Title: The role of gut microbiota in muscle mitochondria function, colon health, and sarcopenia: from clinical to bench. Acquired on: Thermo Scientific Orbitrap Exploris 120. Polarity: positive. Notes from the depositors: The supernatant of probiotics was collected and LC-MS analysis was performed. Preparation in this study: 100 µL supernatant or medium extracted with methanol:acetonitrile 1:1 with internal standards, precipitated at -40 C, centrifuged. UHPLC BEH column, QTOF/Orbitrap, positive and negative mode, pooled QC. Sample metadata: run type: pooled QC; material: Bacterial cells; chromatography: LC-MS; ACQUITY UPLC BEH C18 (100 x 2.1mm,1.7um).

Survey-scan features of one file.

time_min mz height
1.87 577.4 8.9e5
1.87 144.1 8.7e5
1.87 120.1 8.5e5
1.87 690.3 6.2e5
1.88 336.1 3.4e6
1.88 762.8 3.1e6
1.88 763.2 2.6e6
1.88 619.4 2.2e6
1.88 84.1 2.2e6
1.88 619.9 1.2e6
1.88 100.1 8.6e5
1.88 952.6 7.4e5
1.88 739.1 6.7e5
1.88 547.3 5.7e5
1.88 296.1 5.6e5
1.88 738.5 5.4e5
1.88 267.1 4.7e5
1.88 241.1 4.4e5
1.88 778.5 4.4e5
1.90 228.1 5.3e6
1.90 211.1 2.6e6
1.90 408.2 1.3e6
1.90 259.1 1.2e6
1.90 429.3 8.3e5
1.90 738.8 6.4e5
1.90 739.5 5.8e5
1.90 577.9 5.2e5
1.91 281.1 3.7e6
1.91 352.2 1.6e6
1.91 428.3 1.2e6
1.91 452.3 1.1e6
1.91 672.4 9.3e5
1.91 504.8 8.8e5
1.91 670.4 7.5e5
1.91 655.8 7.3e5
1.91 656.1 6.8e5
1.91 532.8 4.8e5
1.92 762.5 2.5e6
1.92 777.2 1.8e6
1.92 473.3 1.3e6
1.92 348.2 8.0e5
1.92 807.2 6.3e5
1.92 320.1 5.8e5
1.92 368.2 5.6e5
1.92 753.5 5.0e5
1.93 88.1 4.3e6
1.93 186.1 3.6e6
1.93 298.1 2.9e6
1.93 474.3 2.7e6
1.93 777.5 2.0e6
1.93 242.1 1.1e6
1.93 152.1 1.0e6
1.93 163.1 8.9e5
1.93 470.3 7.2e5
1.93 351.1 5.1e5
1.93 638.4 4.7e5
1.94 356.2 4.9e6
1.94 380.2 1.8e6
1.94 777.8 1.4e6
1.94 332.2 4.5e5
1.95 316.2 5.6e6
1.95 169.1 1.8e6
1.95 378.2 8.8e5
1.95 389.2 6.4e5
1.95 287.1 4.6e5
1.96 792.2 1.5e6
1.96 671.4 1.4e6
1.96 641.4 1.1e6
1.96 227.1 1.0e6
1.96 435.3 9.5e5
1.96 526.8 8.2e5
1.96 670.8 8.2e5
1.96 641.9 7.4e5
1.97 791.8 1.6e6
1.97 586.4 1.6e6
1.97 620.4 1.3e6
1.97 544.4 1.2e6
1.97 526.3 1.2e6
1.97 338.2 1.1e6
1.97 497.3 1.1e6
1.97 792.5 1.0e6
1.97 974.6 8.4e5
1.97 806.9 7.3e5
1.97 753.1 6.6e5
1.97 463.2 6.6e5
1.97 700.1 6.3e5
1.97 202.1 5.7e5
1.97 821.9 5.7e5
1.97 452.8 5.6e5
1.97 546.4 5.6e5
1.97 564.3 4.9e5
1.97 192.1 4.7e5
1.97 768.2 4.5e5
1.97 807.5 4.4e5
1.98 350.2 1.6e6
1.98 354.1 1.0e6
1.98 554.8 4.5e5
1.99 86.1 4.7e6
1.99 253.2 2.5e6
1.99 342.2 1.6e6
1.99 365.2 1.6e6
1.99 185.2 1.4e6
1.99 671.4 1.2e6
1.99 374.2 1.1e6
1.99 461.3 8.9e5
2.01 496.8 3.5e6
2.01 89.0 2.1e6
2.01 106.1 1.3e6
2.01 394.2 1.2e6
2.01 474.8 1.2e6
2.01 604.3 1.2e6
2.01 310.2 8.8e5
2.01 806.5 8.2e5
2.01 309.1 7.8e5
2.01 821.5 7.5e5
2.01 398.2 6.9e5
2.01 836.5 5.4e5
2.01 635.4 4.7e5
2.01 663.9 4.6e5
2.02 183.1 1.3e6
2.02 225.2 9.3e5
2.02 243.1 8.8e5
2.02 663.4 7.1e5
2.02 621.4 5.6e5
2.02 836.2 4.4e5
2.03 657.4 1.8e6
2.03 112.1 1.0e6
2.03 1018.6 9.7e5
2.03 72.1 8.2e5
2.03 326.1 7.3e5
2.03 142.1 7.0e5
2.03 821.2 6.4e5
2.03 101.1 6.1e5
2.03 334.2 4.6e5
2.04 308.2 5.6e6
2.04 336.2 5.2e6
2.04 427.3 4.5e6
2.04 188.1 2.3e6
2.04 449.2 2.1e6
2.04 216.1 2.0e6
2.04 588.4 1.5e6
2.04 548.3 1.5e6
2.04 199.1 1.1e6
2.04 685.4 1.0e6
2.04 358.2 9.0e5
2.04 415.3 8.8e5
2.04 548.8 8.3e5
2.04 455.3 7.8e5
2.04 782.2 7.4e5
2.04 638.3 7.3e5
2.04 282.1 6.5e5
2.04 699.8 6.1e5
2.04 685.1 5.6e5
2.04 729.1 5.5e5
2.04 767.8 5.5e5
2.04 576.9 5.1e5
2.04 716.9 4.9e5
2.04 689.8 4.8e5
2.05 408.2 1.1e6
2.05 259.1 8.5e5
2.05 714.8 6.4e5
2.06 123.1 2.4e6
2.06 570.4 1.4e6
2.06 378.2 1.1e6
2.06 675.4 5.7e5
2.06 767.2 5.2e5
2.06 689.5 5.0e5
2.06 230.1 4.8e5
2.06 689.1 4.3e5
2.07 356.2 6.5e6
2.07 213.1 2.1e6
2.07 215.1 1.5e6
2.07 570.9 7.3e5
2.07 715.1 6.3e5
2.07 714.5 6.0e5
2.07 704.1 5.9e5
2.07 550.8 5.9e5
2.07 729.5 5.8e5
2.07 271.1 4.8e5
2.07 703.8 4.6e5
2.07 739.5 4.5e5
2.08 181.1 2.3e6
2.09 261.1 2.1e6
2.09 149.1 1.8e6
2.09 370.2 1.7e6
2.09 598.4 8.2e5
2.09 283.1 6.7e5
2.09 127.1 5.5e5
2.09 758.5 5.5e5
2.09 743.8 4.5e5
2.09 707.4 4.5e5
2.09 729.8 4.3e5
2.11 227.1 6.7e6
2.11 541.3 4.9e6
2.11 631.1 4.9e6
2.11 563.8 2.3e6
2.11 366.2 2.1e6
2.11 350.2 2.0e6
2.11 475.3 2.0e6
2.11 247.1 1.6e6
